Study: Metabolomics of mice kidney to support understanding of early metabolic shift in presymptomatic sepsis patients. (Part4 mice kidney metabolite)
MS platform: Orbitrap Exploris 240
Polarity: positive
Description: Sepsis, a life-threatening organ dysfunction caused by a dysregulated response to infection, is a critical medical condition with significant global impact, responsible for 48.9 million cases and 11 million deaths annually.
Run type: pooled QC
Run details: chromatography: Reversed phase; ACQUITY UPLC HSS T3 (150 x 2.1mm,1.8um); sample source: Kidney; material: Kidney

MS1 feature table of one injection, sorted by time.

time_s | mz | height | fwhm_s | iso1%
407 | 384.190 | 4.9e5 | 3 | -
407 | 310.150 | 3.5e5 | 5 | -
407 | 799.760 | 3.3e5 | 3 | 175
407 | 233.102 | 3.1e5 | 5 | -
407 | 315.105 | 2.7e5 | 4 | -
407 | 581.326 | 2.5e5 | 5 | -
407 | 625.033 | 2.5e5 | 3 | 109
407 | 688.867 | 2.4e5 | 3 | 111
407 | 783.428 | 2.4e5 | 3 | -
407 | 117.091 | 2.3e5 | 8 | -
407 | 530.331 | 1.6e6 | 3 | 39
407 | 694.914 | 1.0e6 | 3 | 53
407 | 812.950 | 1.0e6 | 3 | 57
407 | 558.659 | 8.4e5 | 3 | 80
407 | 694.663 | 7.5e5 | 3 | 114
407 | 650.562 | 6.8e5 | 3 | -
407 | 437.240 | 6.7e5 | 3 | -
407 | 650.762 | 5.7e5 | 3 | -
407 | 812.700 | 5.5e5 | 3 | 148
407 | 650.963 | 5.3e5 | 3 | -
407 | 421.245 | 4.8e5 | 3 | -
407 | 626.285 | 4.7e5 | 4 | 63
407 | 796.433 | 3.4e5 | 4 | -
407 | 797.102 | 2.5e5 | 3 | -
408 | 572.814 | 1.3e6 | 3 | 68
408 | 764.410 | 6.3e5 | 3 | 87
408 | 193.143 | 4.8e5 | 5 | -
408 | 762.781 | 4.0e5 | 3 | 124
408 | 498.328 | 3.6e5 | 3 | -
408 | 714.733 | 3.3e5 | 3 | 101
408 | 715.235 | 3.0e5 | 3 | -
408 | 683.928 | 2.6e5 | 3 | 120
408 | 589.823 | 2.4e5 | 4 | 72
409 | 542.786 | 1.9e6 | 3 | 58
409 | 423.258 | 1.6e6 | 3 | 25
409 | 213.160 | 1.0e6 | 3 | -
409 | 544.790 | 1.0e6 | 3 | 64
409 | 594.317 | 9.8e5 | 4 | 63
409 | 199.144 | 7.7e5 | 3 | -
409 | 306.145 | 6.4e5 | 3 | -
409 | 394.234 | 6.0e5 | 3 | -
409 | 299.140 | 5.9e5 | 3 | -
409 | 203.139 | 3.2e5 | 3 | -
409 | 164.074 | 2.5e5 | 3 | -
409 | 662.367 | 2.3e5 | 3 | -
409 | 839.475 | 9.0e5 | 3 | 74
409 | 493.303 | 6.8e5 | 3 | -
409 | 340.163 | 6.6e5 | 3 | -
409 | 534.289 | 5.7e5 | 3 | 74
409 | 801.437 | 3.8e5 | 4 | -
409 | 682.039 | 3.3e5 | 3 | -
409 | 712.717 | 3.0e5 | 3 | -
409 | 672.358 | 2.7e5 | 3 | -
409 | 713.386 | 2.5e5 | 4 | -
410 | 249.127 | 1.3e6 | 3 | -
410 | 608.384 | 1.2e6 | 3 | -
410 | 423.230 | 4.1e5 | 3 | -
410 | 841.736 | 3.7e5 | 3 | -
410 | 803.445 | 3.4e5 | 3 | -
410 | 395.226 | 2.3e5 | 7 | -
410 | 567.309 | 2.2e5 | 3 | -
411 | 210.110 | 2.0e6 | 3 | -
411 | 870.494 | 1.5e6 | 3 | -
411 | 572.341 | 1.5e6 | 3 | -
411 | 696.396 | 1.4e6 | 3 | -
411 | 557.334 | 1.3e6 | 3 | 29
411 | 734.045 | 1.1e6 | 3 | 72
411 | 697.198 | 1.1e6 | 3 | -
411 | 580.665 | 1.1e6 | 3 | 36
411 | 316.223 | 9.9e5 | 5 | -
411 | 474.283 | 9.4e5 | 3 | -
411 | 433.248 | 9.2e5 | 3 | -
411 | 905.512 | 7.4e5 | 3 | 46
411 | 188.128 | 7.4e5 | 3 | -
411 | 870.242 | 7.1e5 | 3 | 170
411 | 719.147 | 7.1e5 | 3 | -
411 | 580.498 | 6.5e5 | 3 | 145
411 | 673.791 | 6.5e5 | 3 | -
411 | 653.766 | 6.3e5 | 4 | -
411 | 498.832 | 5.3e5 | 3 | 58
411 | 772.383 | 4.8e5 | 3 | 89
411 | 718.897 | 4.0e5 | 3 | 131
411 | 515.258 | 3.9e5 | 3 | 93
411 | 573.815 | 3.8e5 | 5 | 81
411 | 594.356 | 3.7e5 | 3 | -
411 | 832.463 | 3.2e5 | 3 | 161
411 | 465.214 | 3.2e5 | 3 | -
411 | 455.230 | 3.1e5 | 3 | -
411 | 153.091 | 2.8e5 | 7 | -
411 | 654.170 | 2.7e5 | 3 | -
411 | 545.331 | 2.6e5 | 5 | -
411 | 387.261 | 1.7e6 | 3 | -
411 | 290.150 | 1.2e6 | 3 | -
411 | 644.688 | 9.2e5 | 3 | 99
411 | 707.089 | 8.0e5 | 3 | 118
411 | 409.243 | 5.8e5 | 3 | -
411 | 302.208 | 5.2e5 | 3 | -
411 | 832.713 | 4.4e5 | 3 | 101
411 | 651.883 | 3.4e5 | 3 | -
411 | 659.355 | 3.4e5 | 3 | -
411 | 439.253 | 3.3e5 | 4 | -
411 | 430.266 | 3.2e5 | 4 | -
411 | 317.126 | 3.1e5 | 3 | -
412 | 226.141 | 8.5e5 | 4 | -
412 | 155.107 | 8.5e5 | 5 | -
412 | 668.113 | 8.4e5 | 3 | -
412 | 816.705 | 8.3e5 | 3 | 60
412 | 816.453 | 7.7e5 | 3 | 85
412 | 580.278 | 6.8e5 | 3 | -
412 | 653.564 | 6.7e5 | 3 | -
412 | 812.417 | 6.0e5 | 3 | -
412 | 667.861 | 5.8e5 | 3 | -
412 | 656.691 | 5.4e5 | 4 | 135
412 | 417.271 | 5.3e5 | 5 | -
412 | 406.755 | 5.3e5 | 4 | -
412 | 653.365 | 5.0e5 | 5 | -
412 | 403.255 | 5.0e5 | 8 | -
412 | 699.582 | 3.9e5 | 3 | -
412 | 425.237 | 3.8e5 | 8 | -
412 | 890.481 | 3.8e5 | 3 | 83
412 | 816.200 | 3.7e5 | 3 | -
412 | 720.038 | 3.2e5 | 3 | -
413 | 479.774 | 2.0e6 | 3 | 60
413 | 172.133 | 1.6e6 | 5 | -
413 | 683.380 | 1.5e6 | 3 | 78
413 | 132.102 | 1.3e6 | 3 | -
413 | 86.096 | 1.3e6 | 6 | -
413 | 372.190 | 1.2e6 | 5 | -
413 | 342.239 | 1.1e6 | 3 | -
413 | 874.225 | 1.0e6 | 3 | 56
413 | 807.179 | 9.5e5 | 4 | -
413 | 806.928 | 9.1e5 | 5 | 72
413 | 699.782 | 9.0e5 | 3 | -
413 | 773.406 | 8.7e5 | 3 | 113
413 | 523.349 | 8.6e5 | 4 | 24
413 | 874.474 | 8.5e5 | 3 | -
413 | 652.413 | 7.9e5 | 2 | -
413 | 494.295 | 6.4e5 | 3 | -
413 | 645.945 | 6.2e5 | 3 | -
413 | 699.984 | 5.1e5 | 3 | -
413 | 873.975 | 4.9e5 | 3 | 65
413 | 806.678 | 4.9e5 | 4 | 69
413 | 754.376 | 4.8e5 | 3 | -
413 | 645.744 | 4.7e5 | 4 | -
413 | 490.767 | 4.4e5 | 3 | -
413 | 758.387 | 4.4e5 | 5 | -
413 | 646.145 | 4.3e5 | 4 | -
413 | 721.389 | 4.3e5 | 4 | -
413 | 588.333 | 4.1e5 | 3 | -
413 | 593.807 | 3.8e5 | 3 | -
413 | 109.101 | 3.5e5 | 9 | -
413 | 173.117 | 3.2e5 | 4 | -
413 | 645.544 | 3.0e5 | 3 | -
413 | 261.160 | 3.0e5 | 5 | -
413 | 590.357 | 2.7e5 | 3 | -
413 | 571.354 | 2.6e5 | 4 | -
413 | 416.311 | 2.6e5 | 3 | -
413 | 548.327 | 2.5e5 | 4 | -
413 | 646.347 | 2.4e5 | 5 | -
413 | 166.086 | 2.3e5 | 3 | -
413 | 695.370 | 1.2e6 | 3 | 134
413 | 732.937 | 8.5e5 | 3 | -
413 | 413.276 | 5.7e5 | 3 | -
413 | 847.693 | 5.2e5 | 4 | -
413 | 847.944 | 4.7e5 | 5 | -
413 | 878.736 | 3.5e5 | 4 | -
413 | 781.437 | 2.8e5 | 4 | -
413 | 583.323 | 2.6e5 | 6 | -
413 | 838.463 | 2.3e5 | 4 | -
414 | 389.219 | 1.2e6 | 3 | -
414 | 200.128 | 1.2e6 | 3 | -
414 | 761.089 | 1.2e6 | 3 | 128
414 | 571.319 | 1.2e6 | 3 | 41
414 | 571.068 | 1.1e6 | 3 | 82
414 | 216.123 | 8.4e5 | 3 | -
414 | 359.229 | 7.3e5 | 4 | -
414 | 373.245 | 7.2e5 | 5 | -
414 | 411.201 | 6.6e5 | 3 | -
414 | 709.386 | 5.0e5 | 3 | -
414 | 732.687 | 4.1e5 | 3 | 134
414 | 95.085 | 3.5e5 | 7 | -
414 | 364.224 | 3.3e5 | 3 | -
414 | 395.226 | 3.2e5 | 3 | -
414 | 703.585 | 2.6e5 | 4 | -
415 | 267.132 | 1.5e6 | 3 | -
415 | 581.325 | 1.1e6 | 4 | 73
415 | 631.003 | 9.6e5 | 3 | 80
415 | 456.282 | 8.5e5 | 3 | -
415 | 709.050 | 8.2e5 | 3 | -
415 | 756.398 | 7.4e5 | 3 | 76
415 | 596.796 | 6.3e5 | 3 | -
415 | 679.382 | 4.8e5 | 2 | -
415 | 332.218 | 4.7e5 | 6 | -
415 | 679.182 | 4.3e5 | 3 | -
415 | 678.358 | 3.8e5 | 5 | -
415 | 472.256 | 2.9e5 | 5 | -
415 | 624.355 | 2.6e5 | 3 | -
415 | 847.444 | 2.6e5 | 3 | -
415 | 338.205 | 2.5e5 | 4 | -
415 | 614.330 | 1.9e6 | 3 | -
